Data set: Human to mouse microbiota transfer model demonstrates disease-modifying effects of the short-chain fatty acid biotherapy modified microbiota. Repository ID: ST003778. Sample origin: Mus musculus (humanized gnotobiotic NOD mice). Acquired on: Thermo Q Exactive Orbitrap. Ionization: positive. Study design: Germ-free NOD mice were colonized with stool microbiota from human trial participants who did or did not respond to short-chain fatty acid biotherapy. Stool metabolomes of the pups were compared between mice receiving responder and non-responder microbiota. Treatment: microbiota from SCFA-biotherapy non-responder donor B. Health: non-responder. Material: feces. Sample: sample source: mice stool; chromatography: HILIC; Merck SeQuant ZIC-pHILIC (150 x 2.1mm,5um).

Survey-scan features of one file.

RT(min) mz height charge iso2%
15.47 262.1039 4.3e6 - -
15.47 163.0606 1.8e6 - -
15.48 148.0972 4.0e6 - -
15.48 346.1351 2.5e6 - -
15.48 415.1463 2.2e6 - -
15.48 118.1040 2.0e6 - -
15.48 260.0535 1.7e6 - -
15.48 266.1799 1.3e6 - -
15.50 291.1552 2.4e6 - -
15.50 254.0698 1.9e6 - -
15.50 447.2090 1.7e6 - -
15.50 146.0934 1.4e6 - -
15.50 104.0779 1.3e6 - -
15.52 345.1652 5.2e6 - -
15.52 212.1218 2.9e6 - -
15.52 309.1663 1.4e6 - -
15.53 280.1396 3.3e6 - -
15.53 302.1349 3.0e6 - -
15.53 185.0774 2.9e6 - -
15.53 469.2039 2.4e6 - -
15.53 291.1192 2.2e6 - -
15.53 263.1243 1.7e6 - -
15.53 191.0669 1.4e6 - -
15.53 238.0455 1.4e6 - -
15.53 343.1130 1.1e6 - -
15.55 352.1606 4.3e6 - -
15.55 220.0822 3.3e6 - -
15.55 333.1781 2.4e6 - -
15.55 234.0977 2.2e6 - -
15.55 385.1971 1.2e6 - -
15.55 380.1832 1.2e6 - -
15.55 224.0670 1.2e6 - -
15.55 367.1716 1.1e6 - -
15.56 332.1569 3.3e6 - -
15.56 449.1887 1.2e6 - -
15.56 304.1037 1.2e6 - -
15.58 272.1357 4.0e6 1 18
15.58 302.0993 1.5e6 - -
15.58 205.1188 1.4e6 - -
15.58 148.0858 1.3e6 - -
15.58 147.0784 1.2e6 - -
15.58 162.0876 1.1e6 - -
15.59 129.0549 5.7e6 - -
15.59 219.0271 5.0e6 - -
15.59 110.0603 2.7e6 - -
15.59 233.1137 1.2e6 - -
15.59 295.1653 1.2e6 - -
15.61 111.0442 2.3e6 - -
15.61 452.2156 1.7e6 - -
15.61 320.0957 1.3e6 - -
15.61 318.1666 1.3e6 - -
15.61 419.2042 1.2e6 - -
15.61 421.1463 1.1e6 - -
15.62 319.1490 4.8e6 - -
15.62 285.1447 2.5e6 - -
15.62 287.1363 2.4e6 - -
15.62 146.0695 1.4e6 - -
15.62 283.1408 1.3e6 - -
15.62 272.1609 1.2e6 - -
15.64 197.0564 6.0e6 1 -
15.64 277.1228 4.3e6 - -
15.64 184.0282 1.7e6 - -
15.64 281.1226 1.6e6 - -
15.65 436.1852 3.3e6 - -
15.65 310.1504 2.1e6 - -
15.65 304.1510 1.8e6 - -
15.65 343.1870 1.5e6 - -
15.67 418.2305 2.3e6 - -
15.67 288.1207 2.2e6 - -
15.67 327.1551 2.0e6 - -
15.67 400.2079 1.6e6 - -
15.67 446.1947 1.4e6 - -
15.68 297.0967 5.1e6 - -
15.68 195.0295 3.4e6 1 -
15.68 382.1727 3.3e6 - -
15.68 231.0983 3.2e6 - -
15.68 375.1175 1.8e6 - -
15.68 206.1030 1.6e6 - -
15.68 421.1926 1.3e6 - -
15.68 361.1801 1.3e6 - -
15.68 492.1941 1.2e6 - -
15.70 340.1874 1.8e6 1 -
15.70 150.0765 1.7e6 - -
15.70 316.1873 1.7e6 1 -
15.70 401.1921 1.4e6 - -
15.71 264.6193 5.0e6 2 -
15.73 342.1667 4.5e6 - -
15.73 246.1090 2.0e6 - -
15.74 445.1937 5.3e6 - -
15.74 278.0876 2.6e6 - -
15.74 348.0712 2.2e6 - -
15.74 528.2312 1.2e6 - -
15.76 134.0815 6.0e6 1 -
15.76 206.0666 1.3e6 - -
15.77 360.1768 5.9e6 - -
15.77 361.1581 1.2e6 - -
15.77 347.1572 1.1e6 - -
15.79 399.1453 4.1e6 - -
15.79 408.1662 1.4e6 1 -
15.79 365.1061 1.3e6 - -
15.80 398.1331 4.3e6 - -
15.80 290.0877 2.4e6 - -
15.80 232.0822 1.4e6 - -
15.82 269.1866 3.2e6 - -
15.82 444.2218 1.7e6 - -
15.83 244.1298 1.7e6 - -
15.83 235.0930 1.5e6 - -
15.83 344.1566 1.1e6 - -
15.85 306.1500 2.2e6 - -
15.85 198.0857 2.0e6 - -
15.86 222.6144 2.0e6 - -
15.86 113.0712 1.7e6 - -
15.86 254.1241 1.2e6 - -
15.88 367.1145 2.4e6 - -
15.88 233.1249 1.5e6 - -
15.88 354.1669 1.5e6 - -
15.88 339.1555 1.4e6 - -
15.88 258.1451 1.3e6 - -
15.89 127.0688 2.1e6 - -
15.89 434.2145 2.0e6 - -
15.89 392.1309 1.8e6 - -
15.91 370.1731 3.0e6 - -
15.91 296.1614 1.2e6 - -
15.94 273.1201 4.1e6 1 -
15.94 244.1662 1.4e6 - -
15.96 337.1987 2.0e6 - -
15.97 298.1040 3.7e6 - -
15.97 332.1569 2.9e6 1 -
15.97 287.1238 2.2e6 1 -
15.97 473.2120 1.5e6 1 -
15.97 366.1301 1.4e6 - -
15.99 97.9915 2.2e6 - -
15.99 278.1869 1.3e6 - -
16.02 360.1495 5.2e6 - -
16.02 448.2047 1.9e6 - -
16.02 261.1564 1.9e6 - -
16.02 452.1767 1.8e6 1 -
16.03 218.1506 6.1e6 1 -
16.03 286.1517 5.5e6 - -
16.03 339.1069 1.7e6 - -
16.03 325.1489 1.3e6 - -
16.03 464.2050 1.2e6 - -
16.05 381.0801 4.6e6 - -
16.05 472.2086 4.5e6 - -
16.05 393.1869 1.8e6 1 -
16.05 398.1916 1.4e6 - -
16.05 310.1770 1.3e6 - -
16.08 289.1150 2.5e6 - -
16.08 486.1825 2.0e6 1 -
16.09 319.1623 4.7e6 1 -
16.09 417.1868 3.8e6 - -
16.09 294.1307 1.8e6 - -
16.09 288.0760 1.5e6 - -
16.09 307.1503 1.4e6 - -
16.11 288.0939 6.0e6 - -
16.11 233.1502 3.8e6 1 -
16.11 307.0963 2.3e6 - -
16.11 271.1288 2.1e6 - -
16.11 282.1547 1.4e6 - -
16.11 192.1389 1.2e6 - -
16.13 326.0496 3.0e6 - -
16.13 314.1839 1.5e6 - -
16.13 285.1444 1.5e6 - -
16.14 335.1585 1.3e6 - -
16.16 257.1503 4.1e6 1 -
16.17 291.1549 2.5e6 - -
16.17 437.1882 1.6e6 - -
16.19 407.2294 1.9e6 1 -
16.19 270.1456 1.5e6 - -
16.20 351.1769 5.1e6 - -
16.20 261.1449 2.5e6 - -
16.20 389.1336 1.6e6 - -
16.22 463.2047 3.3e6 - -
16.22 221.0775 2.5e6 - -
16.22 260.1195 1.1e6 - -
16.23 272.1359 4.6e6 - -
16.23 456.2139 1.8e6 1 -
16.25 98.0602 2.9e6 - -
16.25 343.1619 1.8e6 - -
16.26 304.1874 5.4e6 1 -
16.26 361.1591 4.1e6 1 -
16.26 239.1508 1.4e6 - -
16.26 171.1497 1.1e6 - -
16.28 197.0985 2.2e6 - -
16.30 404.2149 4.7e6 - -
16.30 325.1611 1.8e6 1 -
16.30 395.2026 1.7e6 - -
16.31 309.1296 1.8e6 - -
16.31 372.1155 1.8e6 1 -
16.31 345.1060 1.7e6 - -
16.34 402.2023 1.2e6 - -
16.36 271.1409 5.6e6 2 -
16.36 296.1345 1.5e6 - -
16.36 205.1190 1.4e6 - -
16.39 264.0720 3.2e6 - -
16.39 168.0297 2.5e6 - -
16.39 285.1570 1.8e6 - -
16.40 327.1070 4.7e6 1 -
16.40 416.2151 1.6e6 - -
16.40 267.1350 1.2e6 - -
